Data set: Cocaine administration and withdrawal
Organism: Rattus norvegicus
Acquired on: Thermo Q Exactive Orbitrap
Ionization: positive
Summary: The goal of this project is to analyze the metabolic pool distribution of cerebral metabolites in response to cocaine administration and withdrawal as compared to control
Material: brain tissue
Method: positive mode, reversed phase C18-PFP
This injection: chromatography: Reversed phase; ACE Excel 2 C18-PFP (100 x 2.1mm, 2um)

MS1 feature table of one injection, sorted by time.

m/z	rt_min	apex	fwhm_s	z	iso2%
907.1	4.05	3.1e4	3	-	-
392.5	4.05	2.4e4	3	-	-
334.2	4.05	3.2e4	3	-	-
374.2	4.05	2.1e4	3	-	-
119.1	4.06	5.3e4	76	-	-
513.1	4.06	2.7e4	3	-	-
590.9	4.07	7.2e4	3	1	-
380.3	4.07	2.6e4	2	1	29
405.8	4.07	9.8e4	2	1	-
582.4	4.07	4.9e4	2	-	-
602.0	4.07	4.1e4	2	-	-
592.5	4.07	4.0e4	4	-	-
407.3	4.07	3.9e4	2	-	-
268.3	4.07	2.5e4	12	-	-
940.0	4.08	2.5e4	3	-	-
991.6	4.09	5.0e4	4	1	-
363.1	4.09	3.5e4	2	-	-
241.1	4.09	2.8e4	3	-	-
328.2	4.09	2.7e4	4	-	-
389.2	4.09	2.3e4	3	-	-
983.1	4.10	6.4e4	3	1	-
992.1	4.10	5.1e4	3	-	-
991.2	4.10	5.0e4	2	-	-
160.3	4.10	4.0e4	39	-	-
993.9	4.10	3.2e4	3	-	-
362.1	4.10	2.5e4	2	-	-
327.1	4.10	2.3e4	5	-	-
994.6	4.10	2.2e4	4	-	-
161.1	4.10	8.1e4	10	-	-
129.2	4.10	7.9e4	3	-	-
422.0	4.10	5.1e4	2	-	-
300.2	4.10	5.0e4	3	-	-
604.5	4.10	3.6e4	1	1	-
655.9	4.10	2.4e4	3	-	-
612.7	4.11	3.7e4	3	-	-
623.9	4.11	3.4e4	2	-	-
999.6	4.11	3.3e4	3	-	-
403.3	4.11	2.3e4	3	-	-
869.7	4.12	7.9e4	3	1	-
325.5	4.12	3.2e4	2	-	-
872.6	4.12	3.1e4	3	1	-
870.5	4.13	9.0e4	2	-	-
331.2	4.13	4.3e4	8	-	-
254.1	4.13	3.5e4	2	-	-
405.1	4.13	3.0e4	3	-	-
194.2	4.13	6.8e4	3	-	-
360.2	4.13	4.7e4	2	-	-
635.0	4.13	4.5e4	2	-	-
862.6	4.13	3.8e4	2	-	-
626.5	4.13	3.7e4	4	1	-
283.0	4.13	2.2e4	13	-	-
643.4	4.14	1.1e5	2	-	-
436.8	4.14	7.0e4	2	-	-
429.4	4.14	3.8e4	3	-	-
418.0	4.14	3.4e4	2	1	-
636.5	4.14	3.1e4	3	-	-
278.1	4.14	2.8e4	3	-	-
423.4	4.14	2.6e4	4	-	-
430.3	4.14	2.4e4	4	-	-
308.2	4.15	2.8e4	4	-	-
326.1	4.15	3.9e4	6	-	-
86.6	4.15	3.3e4	3	-	-
309.2	4.15	2.2e4	8	-	-
658.6	4.16	2.1e4	3	-	-
451.4	4.17	7.8e4	2	-	-
666.2	4.17	7.7e4	3	1	-
444.0	4.17	5.2e4	2	1	-
432.7	4.17	4.0e4	2	-	-
438.3	4.17	3.5e4	3	-	-
656.8	4.17	3.3e4	2	1	-
668.0	4.17	2.7e4	3	-	-
665.3	4.18	5.2e4	4	-	-
347.3	4.18	3.3e4	2	-	-
173.0	4.18	8.4e4	65	-	-
315.1	4.18	7.5e4	2	-	-
346.2	4.18	6.5e4	2	-	-
298.2	4.18	5.8e4	2	-	-
316.0	4.18	5.3e4	2	-	-
299.2	4.18	4.3e4	2	-	-
447.4	4.19	5.0e4	3	1	-
314.2	4.19	3.2e4	6	-	-
276.0	4.19	2.9e4	3	-	-
687.5	4.20	9.9e4	3	1	-
466.0	4.20	7.0e4	2	-	-
458.7	4.20	5.8e4	2	-	-
459.7	4.20	4.9e4	2	1	-
453.1	4.20	4.9e4	3	1	-
689.9	4.20	2.2e4	2	-	-
95.1	4.20	5.7e4	6	-	-
246.1	4.20	2.4e4	7	-	-
969.0	4.20	2.2e4	3	-	-
224.2	4.21	8.9e4	3	-	-
80.3	4.21	3.0e4	35	-	-
94.2	4.21	2.5e4	25	-	-
709.5	4.22	9.4e4	2	1	-
462.1	4.22	7.2e4	3	1	-
467.7	4.22	6.1e4	2	-	-
474.4	4.22	3.1e4	3	-	-
476.3	4.22	2.8e4	5	-	-
480.7	4.22	8.6e4	2	1	-
473.4	4.22	5.6e4	3	-	-
294.3	4.22	3.7e4	2	-	-
286.2	4.23	9.2e4	2	-	-
287.2	4.23	5.2e4	3	-	-
710.0	4.23	2.4e4	3	-	-
288.1	4.23	2.3e4	6	-	-
493.5	4.24	9.7e4	1	-	-
488.0	4.24	6.5e4	3	-	-
489.3	4.24	3.9e4	3	1	-
285.3	4.24	3.2e4	6	-	-
482.4	4.25	7.1e4	3	-	-
731.5	4.25	6.2e4	2	1	-
391.0	4.25	2.8e4	6	-	-
319.2	4.25	2.5e4	3	-	-
392.1	4.25	2.2e4	2	-	-
303.1	4.25	2.2e4	3	-	-
723.0	4.25	2.2e4	2	-	-
868.6	4.25	5.6e4	3	1	28
206.1	4.25	4.3e4	29	-	-
997.4	4.26	2.5e4	3	1	-
510.1	4.27	8.3e4	2	-	-
502.8	4.27	7.7e4	2	-	-
753.6	4.27	7.5e4	2	1	22
491.3	4.27	6.4e4	2	1	-
497.6	4.27	4.2e4	3	-	-
974.6	4.28	4.5e4	1	-	-
503.7	4.28	4.5e4	3	-	-
390.3	4.28	2.6e4	5	-	-
524.8	4.29	9.5e4	2	1	-
511.7	4.29	7.7e4	3	-	-
517.6	4.29	7.1e4	2	1	-
505.7	4.29	5.5e4	2	-	-
916.8	4.29	3.3e4	2	-	-
368.3	4.29	3.3e4	8	1	-
846.2	4.29	3.1e4	3	-	-
518.9	4.30	5.2e4	2	1	-
775.5	4.30	5.1e4	2	-	-
517.2	4.30	5.1e4	3	1	-
978.0	4.30	3.6e4	3	1	-
506.5	4.30	3.3e4	2	-	-
971.9	4.30	2.6e4	3	1	-
891.4	4.30	2.5e4	2	-	-
523.7	4.30	7.3e4	3	-	-
979.9	4.30	2.6e4	4	-	-
977.2	4.30	2.2e4	4	-	-
307.2	4.31	9.1e4	2	1	-
520.7	4.31	9.0e4	2	-	-
539.3	4.31	8.4e4	4	-	-
323.9	4.31	5.6e4	2	-	-
533.4	4.31	4.4e4	2	1	-
797.7	4.31	3.7e4	2	1	-
240.1	4.31	3.6e4	2	-	-
329.3	4.31	3.2e4	9	-	-
526.6	4.32	7.2e4	3	1	17
532.1	4.32	7.1e4	3	-	-
539.7	4.32	6.1e4	2	-	-
896.9	4.32	2.7e4	3	-	-
178.1	4.32	2.4e4	10	-	-
888.4	4.33	4.8e4	3	-	-
546.7	4.33	9.9e4	2	-	-
547.8	4.33	7.1e4	3	-	-
554.2	4.33	6.2e4	2	-	-
541.0	4.33	6.1e4	3	-	-
175.0	4.33	5.0e4	45	-	-
819.6	4.33	4.3e4	2	-	-
941.8	4.33	3.6e4	3	-	-
328.2	4.33	2.3e4	5	-	-
549.1	4.33	2.2e4	3	-	-
400.3	4.33	2.2e4	5	-	-
394.3	4.34	7.5e4	2	1	-
535.3	4.34	7.2e4	2	1	-
117.2	4.34	3.8e4	10	-	-
548.5	4.34	3.0e4	2	-	-
270.1	4.34	2.2e4	5	-	-
549.6	4.35	3.5e4	3	-	-
561.5	4.35	7.0e4	2	-	-
555.8	4.35	6.4e4	2	1	17
562.3	4.35	4.2e4	3	-	-
928.2	4.35	3.3e4	3	-	-
932.9	4.35	3.0e4	1	-	-
954.3	4.35	2.8e4	3	-	-
562.8	4.35	2.6e4	4	-	-
550.1	4.36	6.7e4	3	1	-
569.2	4.36	4.4e4	4	-	-
871.2	4.36	3.1e4	3	-	-
445.2	4.36	2.9e4	2	-	-
958.1	4.36	2.8e4	2	1	-
841.3	4.36	2.5e4	2	-	-
431.1	4.36	2.3e4	3	-	-
564.6	4.37	6.3e4	2	-	-
570.9	4.37	3.0e4	3	1	-
576.1	4.38	9.5e4	2	-	-
583.4	4.38	9.2e4	2	-	-
570.4	4.38	9.2e4	2	-	-
577.9	4.38	4.3e4	3	-	-
866.0	4.38	3.3e4	2	-	-
440.5	4.38	2.4e4	2	-	-
442.0	4.38	2.4e4	2	-	-
428.2	4.38	2.1e4	5	-	-
597.2	4.38	2.3e4	4	-	-
